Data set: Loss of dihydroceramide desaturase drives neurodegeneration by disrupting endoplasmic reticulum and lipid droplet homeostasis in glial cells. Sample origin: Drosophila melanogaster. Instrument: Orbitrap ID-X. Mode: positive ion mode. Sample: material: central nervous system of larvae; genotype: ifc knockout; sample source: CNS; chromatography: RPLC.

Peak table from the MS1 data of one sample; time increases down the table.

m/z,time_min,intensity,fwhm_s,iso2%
816.574,16.85,1.9e5,8,14
700.234,16.86,2.0e5,6,37
687.559,16.87,1.8e5,5,-
711.541,16.87,6.1e4,5,-
327.895,16.87,4.3e4,4,-
673.543,16.87,1.9e5,6,-
724.525,16.88,7.4e4,5,-
586.438,16.88,7.3e4,6,-
643.491,16.88,6.5e4,4,-
225.207,16.88,5.6e4,42,-
728.265,16.88,5.0e4,6,-
562.532,16.88,4.2e4,41,-
709.617,16.89,5.6e4,4,-
666.567,16.89,2.3e5,4,-
644.494,16.89,4.7e4,8,-
638.535,16.90,2.8e5,5,8
704.549,16.90,5.3e4,7,-
982.429,16.90,4.1e4,2,-
543.341,16.90,3.8e4,18,-
938.465,16.90,1.2e5,3,-
960.447,16.90,9.3e4,3,-
830.489,16.90,9.3e4,4,-
520.333,16.90,4.4e4,9,-
909.449,16.90,4.3e4,3,-
916.483,16.91,2.0e5,10,-
847.479,16.91,1.6e5,3,-
825.498,16.91,1.1e5,3,-
708.614,16.91,8.7e4,5,-
841.463,16.91,6.6e4,4,-
932.451,16.91,5.3e4,5,-
779.480,16.91,4.1e4,2,-
792.462,16.92,5.2e4,2,-
892.459,16.92,4.8e4,4,-
954.431,16.92,4.7e4,3,-
1420.074,16.92,4.0e4,3,-
844.653,16.92,3.0e5,4,-
718.573,16.92,2.4e5,3,-
824.472,16.92,1.7e5,10,-
831.492,16.92,4.6e4,3,-
1198.256,16.92,4.2e4,3,-
1481.034,16.93,1.9e5,9,-
804.623,16.93,1.8e5,7,-
1483.039,16.93,5.4e4,3,-
656.583,16.93,5.3e4,4,-
1107.266,16.94,9.1e4,6,-
1187.265,16.94,6.6e4,6,-
777.594,16.94,6.6e4,7,-
226.180,16.94,5.0e4,13,-
746.569,16.94,4.8e4,4,-
820.483,16.94,4.2e4,4,-
1118.257,16.94,4.1e4,3,-
894.501,16.94,3.1e5,9,-
757.497,16.94,1.9e5,8,-
1475.020,16.94,1.3e5,7,-
825.475,16.94,6.9e4,10,-
1462.064,16.94,6.4e4,3,-
1495.999,16.94,6.2e4,7,-
403.233,16.94,4.0e4,19,-
1469.541,16.95,1.6e5,7,-
765.602,16.95,1.6e5,6,-
892.671,16.95,8.6e4,6,-
1478.024,16.95,8.1e4,7,-
652.484,16.95,8.1e4,6,-
1471.047,16.95,4.9e4,8,-
1466.031,16.95,1.0e5,6,87
476.306,16.95,4.3e4,7,-
1447.559,16.96,2.9e5,6,-
776.591,16.96,1.5e5,6,-
895.505,16.96,1.3e5,9,-
1467.535,16.96,9.3e4,5,-
1172.801,16.96,5.5e4,13,-
1199.259,16.96,4.8e4,4,-
1458.549,16.97,2.9e5,7,28
719.578,16.97,2.7e5,7,-
791.626,16.97,2.5e5,7,-
1448.060,16.97,2.2e5,5,-
737.511,16.97,1.9e5,6,-
1096.275,16.97,1.8e5,6,-
785.581,16.97,1.8e5,6,-
1107.768,16.97,1.5e5,5,-
1478.113,16.97,1.4e5,5,56
733.557,16.97,1.1e5,8,-
1470.544,16.97,8.4e4,7,-
308.295,16.97,6.5e4,6,-
1488.515,16.97,5.9e4,3,-
766.604,16.97,4.6e4,3,-
493.353,16.97,4.3e4,8,-
764.580,16.97,4.0e4,7,-
800.616,16.97,1.2e5,5,-
865.650,16.97,9.7e4,3,-
1480.531,16.97,6.5e4,6,-
1118.759,16.97,5.9e4,4,-
787.514,16.97,5.3e4,6,-
849.519,16.97,4.9e4,4,-
1436.569,16.98,2.0e5,4,-
1470.041,16.98,1.6e5,6,-
1447.057,16.98,1.5e5,4,-
833.673,16.98,9.8e4,7,-
777.612,16.98,8.6e4,5,-
756.552,16.98,5.0e4,4,-
716.523,16.98,4.7e4,11,-
692.601,16.98,3.9e4,5,-
732.553,16.99,2.3e5,10,-
1096.777,16.99,2.2e5,6,-
1474.016,16.99,1.6e5,6,-
1455.040,16.99,9.3e4,4,-
1477.526,16.99,8.5e4,6,-
784.585,16.99,7.9e4,10,-
812.615,16.99,7.2e4,5,-
841.462,16.99,5.9e4,7,-
880.620,16.99,5.5e4,85,-
822.667,16.99,4.9e4,8,-
1480.030,16.99,2.2e5,9,-
738.013,16.99,1.4e5,6,-
1482.037,16.99,1.1e5,8,-
1110.777,16.99,5.3e4,4,-
1466.532,17.00,1.4e5,4,-
1476.023,17.00,7.5e4,7,-
1497.001,17.00,4.2e4,3,-
282.279,17.00,4.0e4,8,-
932.451,17.00,4.8e4,4,-
1469.039,17.01,8.5e4,8,-
702.492,17.01,7.4e4,3,-
772.585,17.01,5.9e4,10,-
1111.278,17.01,4.6e4,7,-
1483.045,17.01,4.3e4,4,-
1198.758,17.02,5.4e4,8,-
520.436,17.02,6.5e4,8,-
786.513,17.02,5.5e4,6,-
1468.039,17.02,4.8e4,2,-
892.459,17.02,4.5e4,4,-
300.228,17.02,4.5e4,4,-
778.476,17.03,8.2e4,11,-
548.467,17.03,7.0e4,9,-
831.492,17.03,4.8e4,5,-
638.608,17.03,4.1e4,6,-
847.479,17.03,1.0e5,4,-
526.519,17.03,5.7e4,10,-
561.449,17.03,5.1e4,3,-
432.280,17.03,4.3e4,28,-
531.408,17.04,1.7e5,3,-
576.466,17.04,1.2e5,2,-
618.513,17.04,8.2e4,2,-
960.447,17.04,5.2e4,3,-
1471.561,17.05,6.4e4,2,-
798.645,17.05,6.8e4,6,-
1109.785,17.05,5.6e4,3,-
750.519,17.05,3.9e4,3,-
664.551,17.06,3.2e5,6,10
1098.801,17.06,7.1e4,9,-
1484.064,17.07,2.8e5,4,43
692.582,17.07,1.5e5,5,-
734.629,17.07,8.9e4,5,-
669.506,17.07,5.7e4,7,-
780.574,17.07,5.4e4,6,-
432.388,17.07,3.9e4,9,-
203.081,17.08,5.2e4,13,-
799.649,17.08,4.6e4,5,-
846.476,17.08,4.2e4,2,-
1122.291,17.08,4.2e4,3,-
744.585,17.08,2.5e5,4,-
1070.770,17.08,7.1e4,6,-
1498.075,17.08,6.5e4,4,-
1466.094,17.08,5.9e4,5,-
876.531,17.08,4.8e4,59,-
810.556,17.08,4.8e4,4,-
515.366,17.08,3.9e4,3,-
1486.580,17.09,7.3e4,4,-
816.574,17.09,5.6e4,7,-
817.577,17.09,5.2e4,4,-
1494.565,17.09,4.2e4,4,-
691.597,17.09,3.8e4,5,-
1497.572,17.10,8.1e4,6,-
830.512,17.10,6.4e4,3,-
1133.782,17.10,3.9e4,3,-
210.134,17.10,1.5e5,29,-
727.547,17.10,1.5e5,6,-
538.163,17.10,1.0e5,6,-
791.617,17.10,8.9e4,5,-
812.528,17.10,6.5e4,8,-
793.571,17.10,4.2e4,35,-
817.642,17.11,2.5e5,6,-
788.590,17.12,3.0e5,6,-
745.588,17.12,2.8e5,6,-
1135.299,17.12,9.6e4,6,-
1136.803,17.12,7.6e4,4,-
1488.598,17.12,7.0e4,5,-
790.597,17.12,4.9e4,4,-
726.543,17.12,2.9e5,5,-
920.517,17.12,2.7e5,8,-
667.643,17.12,1.2e5,14,-
1146.791,17.12,8.6e4,5,-
859.689,17.12,8.2e4,6,-
801.611,17.12,6.9e4,4,-
1237.782,17.12,6.2e4,8,-
784.512,17.12,5.0e4,6,-
584.561,17.12,5.0e4,13,-
1071.773,17.12,4.8e4,7,-
685.609,17.12,4.7e4,10,-
996.604,17.12,4.6e4,6,-
